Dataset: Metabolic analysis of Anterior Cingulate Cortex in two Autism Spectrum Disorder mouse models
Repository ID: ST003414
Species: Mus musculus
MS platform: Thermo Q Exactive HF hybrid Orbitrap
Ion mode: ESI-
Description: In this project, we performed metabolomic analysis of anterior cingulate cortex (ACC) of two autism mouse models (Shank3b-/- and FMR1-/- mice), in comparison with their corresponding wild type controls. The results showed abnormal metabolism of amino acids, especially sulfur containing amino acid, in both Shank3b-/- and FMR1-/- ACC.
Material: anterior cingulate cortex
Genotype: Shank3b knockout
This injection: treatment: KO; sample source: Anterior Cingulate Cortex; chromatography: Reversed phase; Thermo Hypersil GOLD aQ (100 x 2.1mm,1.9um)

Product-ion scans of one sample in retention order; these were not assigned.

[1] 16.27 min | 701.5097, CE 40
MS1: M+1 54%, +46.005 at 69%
78.959(90);152.997(44);255.234(68);256.237(28);281.250(75);282.253(39);283.265(100);302.274(39);419.256(46);421.662(16);437.269(24);457.143(14);612.965(13);701.513(51)

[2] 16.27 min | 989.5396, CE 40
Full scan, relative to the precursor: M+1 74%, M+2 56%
257.248(9);302.292(32);501.093(100);578.710(9);727.298(24);729.374(8);745.310(29);783.314(7);971.533(8)

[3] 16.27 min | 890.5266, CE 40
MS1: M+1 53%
115.921(100);122.913(5);130.945(50);194.513(5)

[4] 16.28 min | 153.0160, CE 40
78.959(5);133.010(100);134.008(4);153.016(18)

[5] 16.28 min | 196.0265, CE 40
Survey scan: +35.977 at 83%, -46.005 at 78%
59.014(40);80.966(32);92.076(33);132.013(100);133.009(76);149.127(34);176.019(53)

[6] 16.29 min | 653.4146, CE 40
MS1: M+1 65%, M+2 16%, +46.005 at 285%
104.882(22);409.192(100);521.947(20);535.948(25);653.413(57)

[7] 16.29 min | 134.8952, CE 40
53.985(1);99.926(6);120.977(1);134.895(100)

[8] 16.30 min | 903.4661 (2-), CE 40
136.548(23);281.250(26);290.090(50);302.285(68);757.752(21);903.462(100)

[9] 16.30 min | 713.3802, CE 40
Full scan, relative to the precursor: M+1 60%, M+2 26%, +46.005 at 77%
133.111(20);302.288(100);386.451(20);465.516(22);713.372(71)

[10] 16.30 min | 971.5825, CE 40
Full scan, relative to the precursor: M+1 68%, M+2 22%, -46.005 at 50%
70.010(25);80.964(24);111.003(23);302.302(100);375.046(24);423.115(37);507.149(24);667.321(32);727.308(41);911.567(50)

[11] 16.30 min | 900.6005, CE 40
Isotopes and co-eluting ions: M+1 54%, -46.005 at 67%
67.899(38);141.017(84);199.954(38);302.269(83);302.308(100);340.087(58);365.359(41);506.068(51);508.338(47);540.705(40);541.972(46)

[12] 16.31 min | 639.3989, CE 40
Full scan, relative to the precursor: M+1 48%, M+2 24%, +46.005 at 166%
224.972(5);269.297(2);363.150(34);379.145(4);381.163(2);395.176(100);395.234(5);623.364(3);639.398(30)

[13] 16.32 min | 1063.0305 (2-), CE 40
264.791(20);290.089(71);302.289(100);351.121(20);411.212(20);575.139(22);581.186(24);742.588(23);917.475(49);917.969(83);1544.872(70);1545.840(35);2080.652(21)

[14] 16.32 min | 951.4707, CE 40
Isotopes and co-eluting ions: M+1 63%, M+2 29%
78.959(100);93.948(22);104.902(22);283.262(60);302.285(39);951.469(57)

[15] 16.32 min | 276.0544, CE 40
80.964(26);88.938(25);92.875(25);130.018(91);131.014(100);145.029(30);149.083(29);232.047(38);243.946(33)

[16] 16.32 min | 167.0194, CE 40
97.080(18);108.043(22);134.992(25);147.025(100);151.008(24);153.004(36)

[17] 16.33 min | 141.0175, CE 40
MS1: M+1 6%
59.014(100);79.472(17)

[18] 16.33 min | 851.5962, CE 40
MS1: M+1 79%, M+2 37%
78.959(9);101.137(10);148.116(9);302.285(16);363.151(23);373.724(9);437.165(20);591.343(21);607.372(100);851.601(48)

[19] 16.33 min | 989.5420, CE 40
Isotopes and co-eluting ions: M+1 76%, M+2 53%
77.018(6);103.006(6);151.920(6);501.094(100);705.061(7);727.303(25);745.317(36)

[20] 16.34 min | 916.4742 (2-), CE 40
126.057(4);138.057(2);142.052(3);150.055(2);154.052(3);255.235(2);290.089(27);302.307(4);581.193(2);916.473(100);1209.392(2);1377.643(2);1542.857(20);1543.848(13)

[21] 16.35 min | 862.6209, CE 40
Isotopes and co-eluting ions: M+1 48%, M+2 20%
78.959(83);125.001(39);235.797(11);255.234(21);281.249(100);283.265(84);289.302(12);302.292(22);329.122(12);334.746(13);344.810(13);447.286(28);727.522(51);862.615(16)

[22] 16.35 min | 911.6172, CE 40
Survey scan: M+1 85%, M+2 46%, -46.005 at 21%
198.896(40);263.904(42);288.079(38);302.273(81);302.313(100);338.256(40);423.117(47);591.343(53);607.371(98);754.621(49);851.585(46)

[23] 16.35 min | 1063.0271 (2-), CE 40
281.451(22);290.089(100);302.276(54);575.128(22);581.183(34);727.555(20);729.302(23);917.488(79);917.986(40);918.480(34);1045.534(23);1544.871(58);1545.876(54);1546.881(22)

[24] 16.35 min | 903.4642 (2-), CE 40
128.576(9);202.981(10);302.299(12);903.464(100)

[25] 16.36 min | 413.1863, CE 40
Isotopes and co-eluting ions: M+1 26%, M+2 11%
52.070(2);64.054(2);73.983(2);154.948(24);168.964(100);172.957(3);186.975(6);208.926(3);302.301(6);363.148(4);381.162(5);413.187(13)

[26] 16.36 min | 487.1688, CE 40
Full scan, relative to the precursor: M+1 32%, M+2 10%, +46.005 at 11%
90.058(7);185.943(7);228.931(11);232.851(8);242.947(12);284.938(16);302.308(18);455.142(22);487.168(100)

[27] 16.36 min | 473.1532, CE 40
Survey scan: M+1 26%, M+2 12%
59.073(7);101.141(8);194.248(7);204.081(6);224.096(8);228.930(22);302.309(9);423.115(17);441.124(11);473.153(100)

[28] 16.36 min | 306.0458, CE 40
168.881(37);172.950(39);174.025(61);175.021(60);288.035(44);302.275(100)

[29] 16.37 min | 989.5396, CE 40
70.027(6);83.931(8);146.048(8);168.870(6);172.979(6);302.280(17);302.316(13);397.100(7);408.049(7);415.824(6);501.093(100);544.886(9);727.297(23);745.313(32)

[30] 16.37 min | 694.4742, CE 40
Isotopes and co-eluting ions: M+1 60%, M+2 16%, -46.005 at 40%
87.082(40);115.921(100);302.290(58);341.241(44);363.827(44);423.308(40);430.187(42);471.854(40)

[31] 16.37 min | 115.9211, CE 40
99.926(40);100.926(1);115.921(100)

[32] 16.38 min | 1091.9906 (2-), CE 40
290.089(53);291.092(7);302.296(7);355.005(4);427.217(5);638.104(10);639.105(7);1091.989(100);1311.662(5);1402.656(5);1639.788(6);1892.895(20);1893.861(17);1894.855(7)

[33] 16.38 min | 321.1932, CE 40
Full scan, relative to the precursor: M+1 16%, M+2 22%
76.970(39);94.981(9);101.125(5);106.017(6);134.995(5);203.886(5);287.152(5);300.258(5);302.285(16);303.181(36);305.162(12);318.172(5);321.193(100)

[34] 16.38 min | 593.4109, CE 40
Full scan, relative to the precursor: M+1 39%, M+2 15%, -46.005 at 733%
210.140(75);235.176(68);302.303(100);329.193(71)

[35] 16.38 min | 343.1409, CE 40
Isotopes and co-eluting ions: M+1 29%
74.933(18);99.926(36);102.066(19);174.883(20);177.902(40);302.283(93);343.142(100)

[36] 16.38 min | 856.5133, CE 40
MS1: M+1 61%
78.959(100);81.031(21);117.051(22);152.997(52);283.266(46);302.265(32);302.301(92);856.508(76)

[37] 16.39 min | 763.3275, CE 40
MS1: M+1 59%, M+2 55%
78.960(28);255.235(16);274.882(100);478.683(18);501.090(52);519.103(26);660.368(19)

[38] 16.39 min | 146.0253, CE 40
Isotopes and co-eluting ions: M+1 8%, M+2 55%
146.025(100)

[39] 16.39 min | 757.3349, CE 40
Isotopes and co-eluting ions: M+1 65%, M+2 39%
115.921(100);130.945(30);281.250(40);283.266(16);442.174(13);445.984(12);472.140(14);510.829(14);555.059(14);602.801(14)

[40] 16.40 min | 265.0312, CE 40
96.960(25);133.010(100);221.024(27);249.097(23);265.034(37)

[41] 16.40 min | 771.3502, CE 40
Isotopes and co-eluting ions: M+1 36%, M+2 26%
78.959(53);115.921(47);130.042(34);152.995(42);163.977(34);232.280(32);302.283(100);594.248(35)

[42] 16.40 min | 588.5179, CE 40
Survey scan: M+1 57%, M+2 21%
55.796(28);59.217(30);85.605(31);144.586(31);248.689(31);257.656(31);294.690(31);563.769(34);588.514(100)

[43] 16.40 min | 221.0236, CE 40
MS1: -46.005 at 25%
50.954(3);89.002(12);221.024(100)

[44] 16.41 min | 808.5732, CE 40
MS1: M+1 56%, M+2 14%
78.959(60);104.959(27);255.234(100);302.282(95);419.257(41)

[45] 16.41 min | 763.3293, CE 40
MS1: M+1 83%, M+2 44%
78.960(27);274.883(100);302.287(69);312.843(18);323.359(19);501.092(50);677.449(20);691.304(17);698.758(17)

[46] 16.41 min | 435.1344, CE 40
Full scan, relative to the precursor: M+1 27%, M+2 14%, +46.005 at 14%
78.959(26);149.125(26);160.043(18);165.089(19);176.173(23);302.291(100);304.686(22);322.268(19);435.133(72)

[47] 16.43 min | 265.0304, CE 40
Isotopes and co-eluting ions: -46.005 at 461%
96.960(30);133.009(100);174.793(13);221.023(18);265.032(17)

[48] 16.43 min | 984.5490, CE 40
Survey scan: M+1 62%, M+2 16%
73.983(10);115.921(100);116.920(13);121.891(9);128.024(9);130.944(30)

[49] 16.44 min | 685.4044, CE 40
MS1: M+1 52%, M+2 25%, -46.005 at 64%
80.968(4);211.255(4);235.921(4);270.926(8);363.149(38);365.131(11);381.160(100);423.117(9);441.127(13);459.140(7);625.382(47)

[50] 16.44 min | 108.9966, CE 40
52.055(3);60.975(5);76.970(100);90.986(7);94.981(27);96.100(3);99.924(3);101.134(4);108.997(26)

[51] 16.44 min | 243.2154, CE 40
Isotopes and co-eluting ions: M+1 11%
73.922(7);141.929(20);142.925(37);149.119(7);162.968(6);183.785(6);201.914(7);238.035(8);243.216(100)

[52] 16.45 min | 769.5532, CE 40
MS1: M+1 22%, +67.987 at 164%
116.929(100);152.119(58);245.974(56);255.234(79);259.940(54);281.249(68);306.251(88);339.080(59);385.257(72);538.982(61);726.945(69)

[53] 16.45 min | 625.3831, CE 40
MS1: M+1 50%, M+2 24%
61.989(2);210.957(5);363.150(30);365.128(9);381.160(100);609.347(2);625.382(19)

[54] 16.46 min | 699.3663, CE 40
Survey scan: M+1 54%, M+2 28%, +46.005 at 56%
78.960(13);129.895(8);255.234(40);281.249(62);284.937(11);395.175(20);423.113(14);455.142(20);473.154(8);535.138(8);639.402(15);643.739(9);699.368(100)

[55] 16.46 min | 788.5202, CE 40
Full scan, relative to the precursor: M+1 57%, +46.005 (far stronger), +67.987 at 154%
78.959(100);80.962(32);171.916(30);201.794(30);281.250(67);283.266(39);327.233(54);353.964(33);367.062(34)

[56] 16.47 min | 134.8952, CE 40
99.926(6);101.016(1);120.977(2);134.895(100)

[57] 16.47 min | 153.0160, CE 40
78.959(5);119.941(2);133.010(100);134.009(4);153.016(20)

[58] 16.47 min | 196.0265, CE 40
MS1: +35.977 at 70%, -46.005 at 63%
85.245(32);86.805(30);97.639(31);132.013(100);133.009(65);134.446(31);176.019(58);183.408(32)

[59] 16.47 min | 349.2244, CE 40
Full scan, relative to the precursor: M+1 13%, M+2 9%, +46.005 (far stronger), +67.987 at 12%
165.815(15);203.829(17);239.132(13);302.285(58);349.225(100)

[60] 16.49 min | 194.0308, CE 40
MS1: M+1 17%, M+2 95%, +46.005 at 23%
59.014(100);61.962(89);66.904(93);136.057(92)

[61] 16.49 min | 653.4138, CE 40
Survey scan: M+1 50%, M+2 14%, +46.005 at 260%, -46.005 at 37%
55.969(25);70.007(24);78.935(25);91.005(24);101.137(28);268.992(27);302.275(57);409.189(100);653.414(42)

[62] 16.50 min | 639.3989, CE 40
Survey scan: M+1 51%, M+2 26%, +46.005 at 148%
224.971(4);302.298(2);330.380(2);363.150(38);379.145(7);395.176(100);639.398(25)

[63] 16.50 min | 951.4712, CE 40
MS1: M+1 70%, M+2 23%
78.959(100);152.997(26);283.266(67);285.047(18);299.345(16);302.305(57);317.105(20);554.202(21);598.178(18);610.378(21);951.469(96)

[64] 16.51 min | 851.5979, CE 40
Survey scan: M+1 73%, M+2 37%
78.959(11);107.897(10);245.903(12);272.307(10);302.263(10);302.300(20);363.150(42);437.170(23);591.342(12);607.370(100);851.596(62)

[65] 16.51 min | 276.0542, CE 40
51.903(21);130.018(87);131.014(100);144.033(29);145.029(24);202.230(27);276.055(38)

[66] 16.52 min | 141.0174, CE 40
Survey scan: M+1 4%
59.014(100);92.937(13);126.946(12)

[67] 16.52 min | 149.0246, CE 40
54.644(100)

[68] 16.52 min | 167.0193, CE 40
68.996(20);147.025(100);148.898(16);153.005(21)

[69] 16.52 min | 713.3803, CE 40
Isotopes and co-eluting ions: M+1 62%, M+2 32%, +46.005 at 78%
93.900(38);211.035(43);538.729(38);713.376(100)

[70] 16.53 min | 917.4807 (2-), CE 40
126.057(5);138.057(2);142.051(6);154.052(5);170.047(2);290.089(28);291.093(3);302.279(2);302.316(2);581.187(2);917.480(100);1543.855(5);1544.876(17);1545.874(12)

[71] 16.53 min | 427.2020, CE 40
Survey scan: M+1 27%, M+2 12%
168.964(52);182.979(100);197.107(6);302.306(7);328.854(7);363.150(10);395.175(26);411.170(8);427.201(28)

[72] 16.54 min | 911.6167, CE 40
98.098(57);303.748(58);607.370(82);851.601(100)

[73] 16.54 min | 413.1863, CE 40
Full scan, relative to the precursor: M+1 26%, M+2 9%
154.948(24);168.964(100);186.973(9);233.795(3);302.305(6);381.160(5);413.185(12)

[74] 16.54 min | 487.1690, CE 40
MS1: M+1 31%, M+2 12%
50.055(9);172.957(8);302.298(36);455.142(17);487.167(100)

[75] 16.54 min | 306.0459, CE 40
80.968(33);122.850(26);157.865(28);174.025(79);175.022(87);256.755(35);282.208(28);288.036(100);302.301(76)

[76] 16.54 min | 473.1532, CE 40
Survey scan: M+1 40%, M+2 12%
228.931(22);270.922(14);301.785(10);302.274(20);302.314(19);357.814(9);423.117(20);455.139(13);473.153(100)

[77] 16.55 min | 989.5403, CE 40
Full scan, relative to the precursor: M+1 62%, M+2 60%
149.133(7);269.116(8);302.290(28);316.884(7);501.094(100);727.304(16);745.319(36)

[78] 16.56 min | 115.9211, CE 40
99.926(41);100.926(1);115.921(100)

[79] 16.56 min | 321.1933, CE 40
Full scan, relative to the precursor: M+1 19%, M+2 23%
54.953(6);76.970(59);87.952(6);94.981(11);287.151(9);296.002(7);302.294(9);303.181(40);305.160(12);321.193(100)

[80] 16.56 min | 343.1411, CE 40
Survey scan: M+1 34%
80.078(19);99.926(28);257.739(23);302.293(30);322.095(26);343.140(100)

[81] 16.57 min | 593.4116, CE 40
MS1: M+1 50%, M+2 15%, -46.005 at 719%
55.255(50);59.883(39);63.239(36);90.635(49);104.400(52);120.797(48);217.400(54);219.647(44);302.272(65);302.312(100);530.289(65)

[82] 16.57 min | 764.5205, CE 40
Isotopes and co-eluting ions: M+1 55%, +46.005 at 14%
59.014(19);78.959(24);140.013(7);196.039(4);227.202(52);255.234(48);259.244(5);274.882(7);281.249(61);303.233(100);478.293(9);680.419(4);690.511(30);764.524(20)

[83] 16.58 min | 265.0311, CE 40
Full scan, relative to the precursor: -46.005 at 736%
96.960(11);131.014(21);133.009(100);133.019(13);221.024(33);265.031(21)

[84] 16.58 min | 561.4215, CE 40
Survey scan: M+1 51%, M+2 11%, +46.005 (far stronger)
85.009(10);277.186(13);277.224(12);302.297(25);561.419(100)

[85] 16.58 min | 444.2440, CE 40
200.831(32);224.780(34);244.201(32);302.304(77);444.245(100)

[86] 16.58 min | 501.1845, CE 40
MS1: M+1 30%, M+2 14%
154.990(28);171.857(29);179.211(33);267.950(26);302.287(31);348.223(26);469.157(29);501.183(100)

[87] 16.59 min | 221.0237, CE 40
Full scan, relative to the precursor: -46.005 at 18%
89.003(10);115.120(2);143.063(2);177.018(2);221.024(100)

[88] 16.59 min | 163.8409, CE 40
93.405(9);104.596(11);132.839(10);144.034(38);163.841(100)

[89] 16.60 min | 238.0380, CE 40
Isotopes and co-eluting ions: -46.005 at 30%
59.014(100);60.017(11);68.172(11);97.243(12);128.590(10);141.375(11);143.683(11);182.513(11);205.251(11)

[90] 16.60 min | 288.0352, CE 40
98.209(29);104.959(32);288.035(100)

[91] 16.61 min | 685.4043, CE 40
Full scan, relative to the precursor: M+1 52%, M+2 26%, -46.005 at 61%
50.932(7);55.945(7);130.031(7);270.922(9);302.290(26);363.149(45);365.127(11);381.160(100);400.716(7);423.115(14);441.127(16);459.135(13);625.185(7);625.383(69)
